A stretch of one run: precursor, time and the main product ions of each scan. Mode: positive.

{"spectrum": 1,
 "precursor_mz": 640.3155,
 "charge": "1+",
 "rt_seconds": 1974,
 "mz_values": [100.047, 101.051, 112.089, 113.025, 133.079, 143.083, 173.127, 189.035, 212.104, 225.078, 263.056, 296.174, 348.919, 397.877, 551.682, 573.245],
 "intensity_values": [999, 60, 51, 65, 46, 125, 62, 116, 57, 63, 233, 140, 122, 108, 63, 208]}

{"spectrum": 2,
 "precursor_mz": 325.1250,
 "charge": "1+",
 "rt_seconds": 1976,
 "mz_values": [100.050, 112.114, 119.078, 128.865, 133.100, 134.908, 140.974, 162.936, 172.857, 175.083, 176.882, 185.144, 188.901, 188.979, 212.883, 214.857, 225.061, 248.108],
 "intensity_values": [199, 236, 390, 396, 180, 459, 220, 289, 296, 188, 999, 125, 234, 120, 367, 493, 182, 256]}

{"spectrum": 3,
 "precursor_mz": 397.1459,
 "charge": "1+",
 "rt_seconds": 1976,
 "mz_values": [101.084, 103.039, 117.073, 138.931, 141.920, 141.975, 147.995, 151.060, 183.121, 208.853, 211.108, 211.141, 220.123, 220.172, 223.122, 235.845, 262.879, 363.013],
 "intensity_values": [737, 225, 259, 165, 859, 167, 379, 276, 364, 539, 314, 236, 681, 192, 286, 167, 999, 288]}

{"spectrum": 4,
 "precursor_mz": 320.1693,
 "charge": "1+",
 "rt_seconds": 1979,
 "mz_values": [100.047, 101.055, 107.070, 109.026, 109.097, 125.057, 136.925, 140.919, 156.975, 160.905, 172.862, 180.975, 202.905, 212.886, 217.045, 229.902, 264.094, 306.152],
 "intensity_values": [999, 412, 673, 143, 130, 439, 293, 223, 391, 105, 423, 140, 620, 112, 124, 93, 153, 152]}

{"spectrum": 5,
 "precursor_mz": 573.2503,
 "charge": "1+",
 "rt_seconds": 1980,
 "mz_values": [247.152, 253.109, 254.105, 254.885, 271.107, 289.129, 314.898, 325.123, 343.133, 344.142, 345.143, 345.882, 361.209, 431.201, 501.223, 502.237, 503.248, 573.252],
 "intensity_values": [27, 49, 16, 27, 26, 13, 14, 29, 315, 67, 16, 26, 17, 34, 136, 17, 15, 999]}

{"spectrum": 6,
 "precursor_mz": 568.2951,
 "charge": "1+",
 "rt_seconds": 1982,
 "mz_values": [100.047, 101.052, 117.056, 143.068],
 "intensity_values": [999, 116, 48, 143]}

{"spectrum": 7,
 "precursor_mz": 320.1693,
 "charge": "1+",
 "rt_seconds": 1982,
 "mz_values": [100.047, 110.968, 117.132, 124.914, 125.058, 125.931, 128.871, 131.076, 134.905, 143.076, 156.886, 165.065, 188.922, 202.901, 204.907, 207.036, 242.873, 284.799],
 "intensity_values": [999, 93, 74, 53, 592, 57, 95, 79, 138, 107, 144, 71, 120, 68, 114, 55, 71, 225]}

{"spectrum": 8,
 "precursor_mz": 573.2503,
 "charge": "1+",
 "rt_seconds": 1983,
 "mz_values": [147.068, 163.071, 166.050, 191.049, 214.924, 253.107, 271.118, 326.126, 343.133, 343.823, 344.137, 475.212, 485.211, 501.224, 502.227, 503.282, 504.242, 573.248],
 "intensity_values": [20, 23, 30, 22, 25, 36, 51, 42, 279, 22, 33, 26, 24, 232, 34, 22, 22, 999]}

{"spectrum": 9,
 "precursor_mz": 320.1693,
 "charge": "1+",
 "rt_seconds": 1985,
 "mz_values": [100.045, 100.134, 105.064, 107.082, 109.959, 110.975, 117.066, 125.053, 134.892, 135.010, 136.900, 143.077, 146.938, 150.967, 186.921, 202.915, 220.919, 297.856],
 "intensity_values": [999, 57, 55, 150, 99, 111, 134, 186, 130, 59, 223, 141, 111, 216, 54, 123, 174, 146]}

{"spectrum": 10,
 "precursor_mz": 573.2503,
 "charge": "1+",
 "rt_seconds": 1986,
 "mz_values": [134.087, 173.092, 253.098, 271.107, 274.872, 325.118, 343.135, 344.136, 345.144, 367.785, 389.760, 433.788, 485.188, 500.003, 501.232, 502.225, 502.687, 573.254],
 "intensity_values": [23, 23, 30, 75, 57, 39, 445, 101, 21, 22, 40, 25, 65, 21, 164, 72, 22, 999]}

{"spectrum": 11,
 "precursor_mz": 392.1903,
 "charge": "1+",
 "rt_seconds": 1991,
 "mz_values": [100.045, 101.049, 149.022, 158.975, 164.872, 170.943, 203.071, 207.061, 212.844, 215.849, 225.118, 235.159, 258.149, 265.156, 274.833, 277.125, 287.807, 371.217],
 "intensity_values": [999, 483, 270, 212, 213, 127, 80, 162, 166, 141, 159, 87, 480, 88, 284, 116, 127, 87]}

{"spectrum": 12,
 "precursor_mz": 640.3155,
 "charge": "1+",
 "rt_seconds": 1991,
 "mz_values": [100.050, 132.079, 136.061, 185.096, 262.073, 291.086, 327.103, 383.152, 459.496, 507.262, 562.360, 569.239, 573.247, 580.259, 580.328, 619.826, 619.891, 623.089],
 "intensity_values": [999, 237, 299, 423, 289, 124, 246, 129, 193, 427, 196, 441, 511, 218, 393, 334, 131, 178]}

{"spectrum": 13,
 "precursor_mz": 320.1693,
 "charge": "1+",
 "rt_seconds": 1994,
 "mz_values": [100.049, 101.044, 101.948, 125.071, 128.874, 130.009, 131.839, 152.901, 172.854, 196.053, 197.099, 197.853, 202.902, 202.962, 216.101, 242.798, 280.871, 307.851],
 "intensity_values": [854, 166, 396, 106, 88, 182, 100, 194, 284, 87, 210, 623, 999, 98, 88, 139, 107, 78]}

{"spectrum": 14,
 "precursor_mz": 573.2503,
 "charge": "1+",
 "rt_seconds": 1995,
 "mz_values": [141.044, 195.057, 253.107, 271.115, 273.084, 289.119, 325.124, 326.128, 343.137, 344.134, 345.135, 430.182, 485.188, 486.189, 501.225, 502.228, 503.241, 573.249],
 "intensity_values": [27, 24, 24, 118, 29, 28, 51, 20, 254, 80, 23, 25, 39, 20, 105, 39, 31, 999]}

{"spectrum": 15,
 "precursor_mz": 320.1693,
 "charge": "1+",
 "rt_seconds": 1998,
 "mz_values": [100.045, 101.050, 106.060, 112.904, 125.055, 126.937, 129.970, 131.029, 132.056, 137.906, 152.892, 168.958, 181.096, 190.948, 202.920, 204.011, 220.915, 229.088],
 "intensity_values": [999, 413, 228, 150, 122, 115, 235, 64, 105, 48, 184, 46, 62, 77, 153, 52, 429, 77]}

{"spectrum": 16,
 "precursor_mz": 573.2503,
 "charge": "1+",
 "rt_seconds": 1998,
 "mz_values": [125.091, 182.052, 222.913, 271.118, 298.907, 325.122, 326.136, 330.161, 343.132, 344.132, 501.226, 502.228, 503.246, 513.267, 573.249],
 "intensity_values": [15, 41, 22, 31, 20, 26, 41, 18, 351, 98, 136, 40, 19, 24, 999]}

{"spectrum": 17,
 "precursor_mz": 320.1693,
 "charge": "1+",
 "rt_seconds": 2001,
 "mz_values": [100.049, 100.093, 105.065, 112.980, 121.068, 136.977, 140.921, 152.115, 152.908, 162.836, 171.062, 171.106, 186.024, 191.114, 215.099, 234.072, 236.283, 317.054],
 "intensity_values": [999, 124, 160, 160, 54, 65, 109, 141, 168, 376, 353, 65, 184, 112, 212, 85, 53, 164]}

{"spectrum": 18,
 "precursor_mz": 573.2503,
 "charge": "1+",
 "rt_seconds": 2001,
 "mz_values": [109.064, 253.108, 269.967, 271.114, 273.106, 314.324, 325.111, 343.137, 344.138, 457.177, 485.200, 501.236, 502.215, 502.885, 527.321, 560.080, 573.250],
 "intensity_values": [20, 28, 12, 63, 28, 15, 39, 296, 115, 29, 47, 238, 28, 16, 15, 16, 999]}

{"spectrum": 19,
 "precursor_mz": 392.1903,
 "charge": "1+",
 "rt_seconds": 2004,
 "mz_values": [100.045, 117.051, 135.080, 139.043, 180.070, 182.940, 186.101, 192.142, 202.064, 207.110, 209.091, 214.854, 215.856, 231.108, 250.139, 273.835, 357.832, 367.353],
 "intensity_values": [999, 224, 102, 119, 140, 166, 183, 235, 288, 153, 81, 220, 307, 112, 249, 196, 188, 115]}

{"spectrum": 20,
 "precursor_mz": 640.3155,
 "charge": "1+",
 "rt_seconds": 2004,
 "mz_values": [100.047, 101.054, 102.052, 112.069, 136.076, 145.022, 153.102, 214.189, 237.144, 260.173, 297.186, 416.246, 437.271, 459.237, 573.248, 574.250, 575.654, 581.178],
 "intensity_values": [999, 94, 68, 115, 63, 78, 65, 56, 68, 162, 65, 120, 57, 120, 144, 141, 60, 84]}

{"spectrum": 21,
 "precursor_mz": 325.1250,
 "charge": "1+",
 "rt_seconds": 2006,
 "mz_values": [114.967, 126.069, 128.867, 138.935, 142.074, 144.938, 150.828, 153.023, 169.855, 182.912, 190.973, 196.945, 202.896, 213.867, 229.159, 230.189, 273.301, 292.804],
 "intensity_values": [175, 97, 272, 127, 551, 129, 177, 506, 412, 302, 378, 146, 999, 223, 171, 97, 146, 98]}

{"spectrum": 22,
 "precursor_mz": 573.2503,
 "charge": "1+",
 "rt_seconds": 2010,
 "mz_values": [271.121, 287.996, 325.127, 343.136, 344.139, 345.120, 501.230, 502.231, 573.250],
 "intensity_values": [24, 18, 35, 344, 81, 14, 177, 32, 999]}

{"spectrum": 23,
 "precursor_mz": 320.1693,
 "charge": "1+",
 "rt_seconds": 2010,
 "mz_values": [100.008, 100.042, 120.998, 128.939, 130.869, 140.917, 145.097, 152.899, 158.910, 174.136, 179.114, 204.765, 211.118, 214.846, 220.911, 229.868, 258.823, 316.898],
 "intensity_values": [207, 999, 283, 514, 274, 178, 628, 501, 196, 263, 142, 207, 154, 131, 165, 349, 447, 423]}

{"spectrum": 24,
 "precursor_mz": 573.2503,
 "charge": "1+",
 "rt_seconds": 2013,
 "mz_values": [271.112, 325.128, 343.136, 344.138, 345.143, 413.167, 485.205, 501.228, 502.233, 573.249],
 "intensity_values": [37, 21, 320, 80, 14, 15, 18, 125, 31, 999]}

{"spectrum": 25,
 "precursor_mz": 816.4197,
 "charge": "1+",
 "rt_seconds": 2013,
 "mz_values": [100.047, 101.070, 117.052, 117.084, 120.078, 129.098, 136.072, 141.103, 143.070, 159.082, 171.106, 173.126, 175.119, 183.111, 195.075, 244.143, 254.129, 478.249],
 "intensity_values": [999, 92, 165, 141, 220, 180, 176, 88, 235, 113, 126, 162, 89, 87, 86, 87, 81, 98]}

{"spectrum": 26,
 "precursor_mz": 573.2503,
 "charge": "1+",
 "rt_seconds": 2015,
 "mz_values": [253.102, 271.116, 289.124, 343.136, 344.136, 345.137, 485.197, 501.225, 502.232, 573.250],
 "intensity_values": [25, 75, 12, 280, 68, 19, 17, 119, 40, 999]}

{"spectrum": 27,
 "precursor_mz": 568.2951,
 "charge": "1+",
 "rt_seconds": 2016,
 "mz_values": [100.047, 101.051],
 "intensity_values": [999, 139]}

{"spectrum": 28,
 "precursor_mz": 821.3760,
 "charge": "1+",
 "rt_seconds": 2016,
 "mz_values": [120.079, 129.102, 136.075, 343.130, 501.232, 519.235, 591.263, 592.263, 749.352, 750.357, 821.376],
 "intensity_values": [8, 10, 6, 23, 8, 7, 23, 7, 16, 9, 999]}

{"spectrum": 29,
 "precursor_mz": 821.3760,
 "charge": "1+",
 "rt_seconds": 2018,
 "mz_values": [129.101, 343.136, 344.132, 501.228, 591.259, 592.259, 749.363, 750.356, 821.374],
 "intensity_values": [11, 23, 5, 6, 37, 10, 14, 6, 999]}

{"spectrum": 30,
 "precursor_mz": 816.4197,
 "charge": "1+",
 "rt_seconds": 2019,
 "mz_values": [100.048, 101.050, 110.070, 120.078, 136.073, 143.070, 177.098, 187.093, 221.129, 244.119, 245.119, 249.121, 300.191, 553.300, 565.652, 620.369, 624.007, 732.884],
 "intensity_values": [999, 61, 44, 77, 46, 183, 66, 86, 105, 46, 60, 47, 47, 42, 43, 55, 57, 47]}

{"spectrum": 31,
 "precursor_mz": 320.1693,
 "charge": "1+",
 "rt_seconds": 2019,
 "mz_values": [100.047, 101.053, 103.018, 105.070, 105.105, 109.094, 115.050, 125.052, 143.037, 144.061, 150.090, 160.080, 173.117, 217.119, 235.103, 242.116, 249.075, 250.111],
 "intensity_values": [999, 143, 178, 248, 82, 83, 167, 132, 76, 166, 190, 269, 161, 115, 92, 299, 229, 235]}

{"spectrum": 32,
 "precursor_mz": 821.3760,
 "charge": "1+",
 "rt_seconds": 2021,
 "mz_values": [343.139, 344.135, 501.227, 502.230, 519.236, 591.261, 592.267, 749.353, 750.359, 821.375],
 "intensity_values": [15, 6, 10, 6, 6, 17, 8, 14, 11, 999]}

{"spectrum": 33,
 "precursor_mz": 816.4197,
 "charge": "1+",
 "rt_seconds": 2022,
 "mz_values": [100.047, 101.048, 122.066, 129.102, 143.068, 187.097, 221.122, 347.168],
 "intensity_values": [999, 115, 46, 116, 120, 48, 41, 55]}

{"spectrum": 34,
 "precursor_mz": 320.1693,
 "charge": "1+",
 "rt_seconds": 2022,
 "mz_values": [100.046, 105.070, 110.972, 112.112, 116.019, 119.042, 125.063, 134.099, 136.082, 139.000, 146.093, 147.076, 157.090, 175.129, 188.036, 195.036, 238.215, 243.103],
 "intensity_values": [999, 115, 222, 160, 168, 214, 190, 172, 126, 271, 142, 185, 156, 147, 187, 206, 122, 239]}

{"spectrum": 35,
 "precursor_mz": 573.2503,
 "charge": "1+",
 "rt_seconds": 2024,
 "mz_values": [253.104, 271.114, 343.135, 344.138, 345.143, 485.200, 501.228, 502.229, 503.232, 573.250],
 "intensity_values": [16, 44, 316, 60, 15, 14, 142, 39, 13, 999]}

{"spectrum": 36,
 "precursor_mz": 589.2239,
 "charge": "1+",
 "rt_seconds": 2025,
 "mz_values": [101.055, 109.060, 124.121, 125.058, 169.096, 211.148, 226.126, 279.093, 283.268, 311.046, 315.105, 337.192, 343.133, 361.144, 425.191, 429.242, 435.187, 519.242],
 "intensity_values": [629, 525, 999, 522, 504, 681, 615, 560, 587, 403, 398, 419, 895, 779, 517, 429, 428, 617]}

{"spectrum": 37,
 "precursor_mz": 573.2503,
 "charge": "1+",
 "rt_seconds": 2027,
 "mz_values": [253.100, 271.114, 325.124, 343.134, 344.136, 345.139, 485.199, 501.227, 502.231, 573.250],
 "intensity_values": [17, 27, 15, 320, 75, 14, 16, 131, 42, 999]}

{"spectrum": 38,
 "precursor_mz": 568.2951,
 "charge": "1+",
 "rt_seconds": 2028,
 "mz_values": [100.047, 101.051],
 "intensity_values": [999, 111]}

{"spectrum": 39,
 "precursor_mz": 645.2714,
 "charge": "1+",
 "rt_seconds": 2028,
 "mz_values": [245.176, 325.124, 326.125, 343.134, 344.137, 415.161, 501.219, 573.249, 574.252, 575.253, 645.273],
 "intensity_values": [30, 212, 42, 322, 68, 40, 46, 758, 225, 77, 999]}

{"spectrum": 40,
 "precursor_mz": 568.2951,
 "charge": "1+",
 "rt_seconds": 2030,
 "mz_values": [100.047, 101.051],
 "intensity_values": [999, 104]}

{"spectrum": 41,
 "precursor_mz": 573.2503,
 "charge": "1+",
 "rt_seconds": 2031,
 "mz_values": [271.115, 325.124, 343.133, 344.138, 485.201, 501.227, 502.231, 573.249],
 "intensity_values": [38, 18, 322, 54, 15, 125, 30, 999]}

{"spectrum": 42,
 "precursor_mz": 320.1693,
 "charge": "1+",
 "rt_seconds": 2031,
 "mz_values": [100.046, 101.055, 105.067, 107.043, 107.085, 109.047, 123.024, 123.052, 133.102, 143.027, 145.013, 146.108, 149.001, 157.098, 209.085, 217.040, 235.068, 294.111],
 "intensity_values": [999, 83, 104, 110, 120, 104, 77, 56, 58, 134, 75, 100, 98, 80, 124, 90, 110, 77]}

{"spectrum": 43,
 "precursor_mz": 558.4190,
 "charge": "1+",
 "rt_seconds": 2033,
 "mz_values": [100.043, 105.061, 115.074, 117.091, 119.084, 133.102, 143.085, 163.078, 171.091, 192.034, 202.078, 239.148, 249.094, 251.140, 281.077, 345.238, 402.060, 543.313],
 "intensity_values": [178, 82, 181, 999, 92, 76, 94, 89, 84, 83, 97, 87, 156, 79, 92, 80, 89, 82]}

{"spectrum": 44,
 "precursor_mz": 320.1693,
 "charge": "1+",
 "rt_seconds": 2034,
 "mz_values": [100.048, 101.047, 105.075, 106.065, 123.009, 123.079, 128.059, 129.066, 138.092, 139.043, 145.045, 146.072, 157.119, 163.023, 180.098, 189.043, 201.127, 213.037],
 "intensity_values": [999, 190, 79, 90, 131, 87, 77, 95, 76, 74, 127, 84, 123, 172, 207, 73, 120, 118]}

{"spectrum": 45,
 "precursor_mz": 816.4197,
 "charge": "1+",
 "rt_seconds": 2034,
 "mz_values": [100.047, 101.047, 107.086, 117.054, 133.087, 143.069, 144.070, 175.128, 184.075, 185.074, 215.129, 231.113, 244.053, 253.136, 263.104, 520.192, 716.299],
 "intensity_values": [999, 86, 46, 76, 85, 291, 90, 46, 84, 47, 47, 57, 43, 41, 57, 43, 62]}

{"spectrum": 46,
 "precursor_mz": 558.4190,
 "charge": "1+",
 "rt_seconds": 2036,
 "mz_values": [101.095, 115.078, 116.072, 117.090, 139.067, 171.094, 174.946, 203.069, 212.111, 213.100, 217.084, 222.082, 251.942, 252.085, 265.137, 439.162, 487.293, 543.304],
 "intensity_values": [144, 235, 97, 999, 93, 126, 112, 94, 141, 142, 158, 93, 109, 105, 159, 92, 115, 94]}

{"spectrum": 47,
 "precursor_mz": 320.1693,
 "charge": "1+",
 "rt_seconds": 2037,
 "mz_values": [100.049, 101.048, 105.065, 107.085, 109.102, 113.013, 119.082, 132.026, 132.061, 134.054, 134.094, 135.121, 147.071, 153.084, 159.084, 168.082, 205.179, 261.141],
 "intensity_values": [999, 87, 93, 227, 103, 51, 158, 162, 49, 74, 77, 55, 143, 62, 70, 132, 98, 89]}

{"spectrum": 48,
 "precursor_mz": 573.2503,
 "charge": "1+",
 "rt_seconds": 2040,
 "mz_values": [253.103, 271.112, 325.123, 343.135, 344.138, 485.197, 501.228, 502.230, 573.250],
 "intensity_values": [21, 54, 19, 290, 59, 19, 145, 32, 999]}

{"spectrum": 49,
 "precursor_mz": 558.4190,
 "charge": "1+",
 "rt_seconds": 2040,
 "mz_values": [107.084, 111.084, 113.057, 115.073, 117.090, 124.999, 131.082, 139.070, 160.119, 175.110, 188.144, 207.119, 243.208, 253.107, 267.202, 271.147, 276.069, 419.243],
 "intensity_values": [226, 114, 291, 349, 999, 138, 108, 109, 92, 127, 117, 117, 95, 100, 79, 84, 83, 90]}

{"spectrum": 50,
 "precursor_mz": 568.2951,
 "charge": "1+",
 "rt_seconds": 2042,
 "mz_values": [100.047, 101.050, 143.068],
 "intensity_values": [999, 118, 57]}

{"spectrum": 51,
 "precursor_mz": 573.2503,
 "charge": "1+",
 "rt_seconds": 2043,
 "mz_values": [115.075, 253.100, 271.113, 325.124, 343.134, 344.137, 501.227, 502.234, 503.233, 573.249],
 "intensity_values": [18, 16, 44, 22, 314, 60, 117, 43, 14, 999]}

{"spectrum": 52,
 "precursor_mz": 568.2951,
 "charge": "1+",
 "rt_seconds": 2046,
 "mz_values": [100.047, 101.049, 143.070, 325.124],
 "intensity_values": [999, 100, 52, 84]}

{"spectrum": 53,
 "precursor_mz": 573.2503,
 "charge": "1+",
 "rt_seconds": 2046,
 "mz_values": [253.106, 271.112, 325.126, 343.135, 344.136, 485.196, 501.227, 502.234, 573.249],
 "intensity_values": [14, 46, 14, 332, 70, 15, 128, 44, 999]}

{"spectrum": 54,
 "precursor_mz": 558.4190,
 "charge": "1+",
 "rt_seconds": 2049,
 "mz_values": [109.063, 113.059, 115.072, 117.091, 118.095, 119.089, 121.094, 156.095, 157.110, 171.136, 183.111, 193.108, 199.148, 212.829, 239.100, 243.199, 252.125, 325.117],
 "intensity_values": [154, 150, 245, 999, 167, 192, 261, 149, 230, 843, 210, 159, 187, 147, 229, 249, 176, 159]}

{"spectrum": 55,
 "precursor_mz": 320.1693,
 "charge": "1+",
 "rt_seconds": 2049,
 "mz_values": [100.046, 101.055, 105.069, 107.075, 108.085, 111.009, 111.037, 119.081, 126.063, 129.069, 131.081, 135.078, 147.120, 149.098, 171.962, 172.122, 174.056, 176.101],
 "intensity_values": [999, 528, 220, 147, 131, 165, 328, 253, 474, 132, 171, 206, 222, 197, 163, 136, 219, 215]}

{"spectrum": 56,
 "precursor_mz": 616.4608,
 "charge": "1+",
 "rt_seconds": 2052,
 "mz_values": [101.058, 101.093, 107.081, 109.066, 109.100, 115.074, 117.090, 118.092, 159.044, 159.079, 175.130, 179.063, 199.112, 201.088, 223.143, 264.084, 329.145, 372.820],
 "intensity_values": [106, 96, 53, 54, 83, 501, 999, 89, 85, 62, 142, 56, 66, 107, 50, 56, 73, 286]}

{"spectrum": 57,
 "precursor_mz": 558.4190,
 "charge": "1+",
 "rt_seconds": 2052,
 "mz_values": [109.099, 111.039, 115.071, 117.089, 119.087, 131.086, 132.084, 133.088, 135.046, 165.094, 171.137, 172.141, 173.061, 173.131, 175.143, 179.099, 214.162, 243.210],
 "intensity_values": [60, 62, 71, 133, 54, 108, 43, 63, 66, 53, 999, 103, 58, 142, 48, 51, 46, 153]}

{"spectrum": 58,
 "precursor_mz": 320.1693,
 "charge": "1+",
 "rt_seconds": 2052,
 "mz_values": [100.046, 101.050, 107.040, 109.094, 110.982, 111.038, 111.098, 121.105, 129.034, 143.031, 143.084, 145.098, 161.090, 175.107, 187.034, 220.080, 222.099, 223.126],
 "intensity_values": [999, 84, 155, 131, 90, 189, 100, 104, 199, 150, 111, 175, 87, 124, 141, 101, 117, 102]}

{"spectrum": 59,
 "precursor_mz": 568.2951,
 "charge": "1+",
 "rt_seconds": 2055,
 "mz_values": [100.047, 101.052, 115.074, 183.134, 325.124],
 "intensity_values": [999, 133, 75, 64, 73]}

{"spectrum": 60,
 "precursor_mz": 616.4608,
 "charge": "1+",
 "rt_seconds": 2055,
 "mz_values": [101.094, 115.074, 116.077, 117.090, 118.095, 171.062, 175.134, 299.160, 325.128, 372.820],
 "intensity_values": [74, 366, 44, 999, 110, 41, 73, 49, 80, 158]}

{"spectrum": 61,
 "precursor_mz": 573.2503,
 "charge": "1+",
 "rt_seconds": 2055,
 "mz_values": [115.075, 123.078, 253.103, 271.116, 289.119, 291.097, 325.129, 343.135, 344.135, 501.228, 502.232, 573.250],
 "intensity_values": [23, 15, 19, 45, 22, 19, 18, 372, 51, 150, 64, 999]}

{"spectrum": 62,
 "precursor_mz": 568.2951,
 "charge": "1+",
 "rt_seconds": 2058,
 "mz_values": [100.047, 101.053, 107.082, 325.127],
 "intensity_values": [999, 142, 45, 105]}

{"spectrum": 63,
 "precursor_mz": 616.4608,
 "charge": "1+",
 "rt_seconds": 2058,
 "mz_values": [100.043, 109.096, 115.076, 117.089, 118.091, 123.074, 133.097, 139.072, 175.129, 201.105, 217.089, 221.121, 233.168, 325.126, 616.454],
 "intensity_values": [50, 41, 235, 999, 77, 40, 45, 41, 63, 44, 43, 46, 52, 49, 74]}

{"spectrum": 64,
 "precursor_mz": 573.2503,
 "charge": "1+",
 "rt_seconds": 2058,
 "mz_values": [115.074, 119.083, 263.103, 271.114, 291.097, 325.124, 343.134, 344.135, 501.227, 502.233, 573.249],
 "intensity_values": [20, 17, 35, 44, 18, 20, 357, 60, 147, 37, 999]}

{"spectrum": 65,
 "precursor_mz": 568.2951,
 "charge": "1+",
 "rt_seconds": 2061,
 "mz_values": [100.047, 101.049, 115.073, 325.119],
 "intensity_values": [999, 93, 50, 58]}

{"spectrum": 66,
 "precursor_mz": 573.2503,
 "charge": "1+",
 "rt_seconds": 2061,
 "mz_values": [100.047, 100.074, 115.075, 197.124, 253.103, 263.102, 271.113, 291.103, 325.126, 343.134, 344.135, 345.141, 485.198, 501.228, 502.229, 503.235, 573.250],
 "intensity_values": [19, 16, 20, 12, 19, 35, 48, 13, 15, 300, 66, 19, 22, 163, 41, 23, 999]}

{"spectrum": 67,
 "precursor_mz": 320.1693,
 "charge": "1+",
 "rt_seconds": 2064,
 "mz_values": [100.048, 101.020, 101.057, 103.049, 105.069, 109.099, 125.117, 129.068, 142.072, 154.065, 167.079, 171.112, 172.091, 173.054, 194.088, 199.025, 233.130, 233.169],
 "intensity_values": [999, 499, 286, 164, 480, 544, 147, 186, 143, 144, 177, 252, 167, 166, 139, 342, 196, 133]}

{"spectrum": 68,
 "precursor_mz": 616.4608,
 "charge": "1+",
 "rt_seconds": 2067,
 "mz_values": [115.074, 117.090, 120.074, 139.110, 163.105, 175.081, 175.129, 200.102, 211.108, 213.106, 215.123, 227.125, 239.099, 267.134, 293.154, 307.165, 315.169, 448.294],
 "intensity_values": [317, 999, 148, 150, 139, 136, 377, 142, 142, 167, 215, 137, 341, 146, 158, 205, 139, 188]}

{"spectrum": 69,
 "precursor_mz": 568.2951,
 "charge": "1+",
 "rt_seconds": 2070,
 "mz_values": [100.047, 101.049, 107.081, 113.058, 145.097, 184.070, 287.147, 325.118],
 "intensity_values": [999, 103, 53, 48, 53, 44, 45, 42]}

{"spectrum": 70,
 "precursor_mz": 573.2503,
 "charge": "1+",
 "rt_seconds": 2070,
 "mz_values": [115.074, 165.088, 195.115, 219.114, 227.134, 248.174, 271.111, 276.075, 325.133, 343.132, 344.133, 345.142, 501.229, 502.231, 503.309, 573.250],
 "intensity_values": [17, 18, 16, 18, 16, 16, 60, 22, 16, 386, 50, 17, 133, 45, 16, 999]}

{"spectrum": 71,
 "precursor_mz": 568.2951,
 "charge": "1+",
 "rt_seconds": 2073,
 "mz_values": [100.047, 101.051, 102.061, 109.098, 117.062, 131.079, 133.098, 143.074, 149.092, 153.050, 185.130, 225.152, 249.087, 277.196, 283.253, 325.120, 327.051, 388.460],
 "intensity_values": [999, 92, 65, 62, 52, 89, 80, 67, 67, 51, 69, 71, 58, 52, 71, 114, 73, 58]}

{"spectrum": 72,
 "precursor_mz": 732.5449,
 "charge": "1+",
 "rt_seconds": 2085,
 "mz_values": [115.074, 117.091, 118.093, 125.000, 175.130, 184.073],
 "intensity_values": [243, 999, 69, 53, 185, 697]}

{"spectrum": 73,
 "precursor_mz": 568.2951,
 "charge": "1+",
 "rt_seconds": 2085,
 "mz_values": [100.047, 100.109, 101.058, 113.058, 117.047, 126.965, 135.109, 143.090, 145.104, 157.092, 184.071, 189.084, 197.089, 197.128, 215.109, 223.115, 233.126, 241.188],
 "intensity_values": [999, 47, 121, 54, 47, 56, 54, 92, 49, 53, 94, 50, 51, 64, 44, 44, 54, 54]}

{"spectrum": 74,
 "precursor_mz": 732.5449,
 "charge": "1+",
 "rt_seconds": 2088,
 "mz_values": [101.095, 115.074, 117.090, 118.090, 175.128, 184.072, 185.071, 233.174, 325.123],
 "intensity_values": [62, 121, 999, 43, 111, 656, 114, 45, 41]}

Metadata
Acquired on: 6530 QTOF
Run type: blank
Title: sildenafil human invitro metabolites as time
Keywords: sildenafil, metabolism
